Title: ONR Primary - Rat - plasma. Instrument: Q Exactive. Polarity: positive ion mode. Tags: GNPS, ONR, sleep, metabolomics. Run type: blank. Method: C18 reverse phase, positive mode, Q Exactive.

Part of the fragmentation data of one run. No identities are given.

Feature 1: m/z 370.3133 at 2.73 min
370.3129 | 53%
355.0706 | 12%
285.0098 | 15%
136.0425 | 100%
118.0319 | 17%
106.0860 | 2%
95.0857 | 2%
95.0159 | 14%
91.0574 | 33%
78.0371 | 6%
77.0055 | 2%
73.0471 | 6%

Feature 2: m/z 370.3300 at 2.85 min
355.0703 | 19%
352.3230 | 52%
335.7967 | 11%
301.0976 | 10%
285.0089 | 49%
278.1541 | 10%
220.8867 | 11%
139.9774 | 9%
120.1569 | 10%
108.0480 | 12%
91.0572 | 100%
86.0602 | 23%
78.0372 | 74%
73.0471 | 45%

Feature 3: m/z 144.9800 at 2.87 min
144.9821 | 4%
121.9662 | 100%
103.9556 | 11%
62.9295 | 16%

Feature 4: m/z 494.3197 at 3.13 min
421.2311 | 48%
366.1707 | 8%
365.1679 | 98%
309.1046 | 75%
255.0923 | 6%
253.0426 | 100%
229.0365 | 8%
177.9005 | 7%
57.0704 | 45%

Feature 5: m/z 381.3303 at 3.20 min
381.3296 | 100%
363.3212 | 6%
295.1927 | 3%
145.0427 | 21%
129.0478 | 18%

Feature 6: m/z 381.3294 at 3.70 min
381.3296 | 100%
350.8302 | 3%
166.0173 | 3%
145.0429 | 17%
129.0479 | 15%

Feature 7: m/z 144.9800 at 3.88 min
144.9822 | 4%
121.9662 | 100%
103.9556 | 11%
62.9295 | 16%

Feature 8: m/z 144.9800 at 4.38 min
144.9821 | 4%
121.9662 | 100%
103.9556 | 14%
62.9295 | 19%

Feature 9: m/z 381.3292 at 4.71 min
381.3295 | 100%
145.0427 | 20%
129.0476 | 17%
71.0829 | 4%

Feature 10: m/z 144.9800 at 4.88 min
144.9821 | 4%
121.9661 | 100%
103.9555 | 13%
62.9295 | 16%

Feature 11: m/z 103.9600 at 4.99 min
76.8964 | 2%
62.9295 | 100%

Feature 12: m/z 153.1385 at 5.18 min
153.1387 | 100%
129.9331 | 2%
117.9590 | 2%
114.8614 | 2%
112.0176 | 2%
106.9035 | 1%
101.0107 | 3%
100.0137 | 2%
98.0074 | 12%
97.0094 | 2%
89.0021 | 14%
88.0043 | 3%

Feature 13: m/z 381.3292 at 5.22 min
381.3296 | 100%
316.1451 | 5%
205.8271 | 4%
160.1509 | 4%
145.0430 | 18%
129.0479 | 18%
97.1347 | 4%
53.0478 | 3%

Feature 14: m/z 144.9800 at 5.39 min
144.9821 | 4%
121.9661 | 100%
103.9555 | 13%
62.9295 | 17%

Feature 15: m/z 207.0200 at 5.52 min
184.0009 | 12%
165.9915 | 5%
156.9905 | 2%
133.9746 | 23%
116.9723 | 2%
115.9641 | 100%

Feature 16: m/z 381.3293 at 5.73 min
381.3296 | 100%
365.2984 | 2%
363.3202 | 8%
347.2880 | 3%
147.0226 | 1%
145.0428 | 25%
131.0271 | 3%
129.0478 | 22%
113.0158 | 1%
95.0157 | 1%
76.9721 | 1%

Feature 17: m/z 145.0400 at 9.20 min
126.9555 | 3%
122.0193 | 100%
121.9662 | 58%
116.9662 | 5%
103.9556 | 6%
97.0076 | 6%
84.9599 | 13%
62.9295 | 9%

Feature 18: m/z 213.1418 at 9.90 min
213.1420 | 79%
195.1311 | 10%
173.0007 | 8%
165.8358 | 5%
149.9620 | 5%
149.9405 | 100%
148.9433 | 12%
145.0428 | 25%
131.9296 | 43%
129.0479 | 12%
90.9032 | 6%
88.0758 | 18%
84.9596 | 5%
69.9799 | 4%
68.0755 | 4%
55.0816 | 5%
51.0590 | 4%

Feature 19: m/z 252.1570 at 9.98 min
252.1565 | 100%
235.1757 | 5%
114.1094 | 5%
84.9597 | 6%

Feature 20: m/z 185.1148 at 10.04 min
185.1148 | 100%
162.0072 | 11%
143.9965 | 8%
121.9654 | 2%
120.9648 | 7%
102.9700 | 8%
84.9598 | 48%
59.9021 | 1%

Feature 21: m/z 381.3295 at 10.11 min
381.3293 | 100%
363.3173 | 8%
145.8633 | 4%
145.0427 | 28%
129.0477 | 21%
113.1097 | 5%

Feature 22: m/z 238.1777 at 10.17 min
238.1781 | 100%
84.9597 | 10%
69.0452 | 7%

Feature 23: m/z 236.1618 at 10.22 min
236.1622 | 100%
218.9500 | 4%
211.1864 | 3%
196.0055 | 3%
182.1670 | 3%
162.0619 | 3%
120.0904 | 3%
90.9767 | 3%
69.0451 | 4%

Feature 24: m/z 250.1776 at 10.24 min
250.1777 | 100%
170.1982 | 6%
111.9050 | 6%
81.0701 | 5%
69.0453 | 5%
59.9305 | 5%
56.9024 | 6%

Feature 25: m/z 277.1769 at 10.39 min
277.1771 | 100%
272.8549 | 12%
244.8600 | 13%
243.8516 | 7%
198.8546 | 7%
165.0481 | 6%
135.9534 | 6%
88.9852 | 6%

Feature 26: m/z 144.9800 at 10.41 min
144.9821 | 3%
121.9661 | 100%
103.9555 | 14%
62.9294 | 18%

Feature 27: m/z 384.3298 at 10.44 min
384.3313 | 100%
365.3196 | 8%
147.0390 | 28%
146.0438 | 6%
145.0426 | 17%
131.0445 | 23%
129.1709 | 3%
129.0473 | 6%

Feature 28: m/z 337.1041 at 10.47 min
337.1051 | 100%
226.1944 | 3%
218.8690 | 6%
109.1009 | 3%
103.0755 | 4%
99.8969 | 3%
86.0536 | 3%

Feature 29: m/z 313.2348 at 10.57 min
313.2349 | 100%
284.1127 | 3%
201.1542 | 3%
199.0581 | 3%
159.9698 | 3%
141.9587 | 4%
111.0440 | 4%
101.0599 | 4%
71.0860 | 3%
57.0704 | 4%
55.0547 | 2%

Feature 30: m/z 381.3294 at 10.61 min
381.3296 | 100%
365.2980 | 4%
364.3218 | 1%
363.3190 | 6%
347.2878 | 2%
147.0220 | 2%
146.0441 | 1%
145.0428 | 21%
131.0272 | 3%
129.0478 | 16%
113.0166 | 1%
95.0159 | 1%
69.0449 | 1%
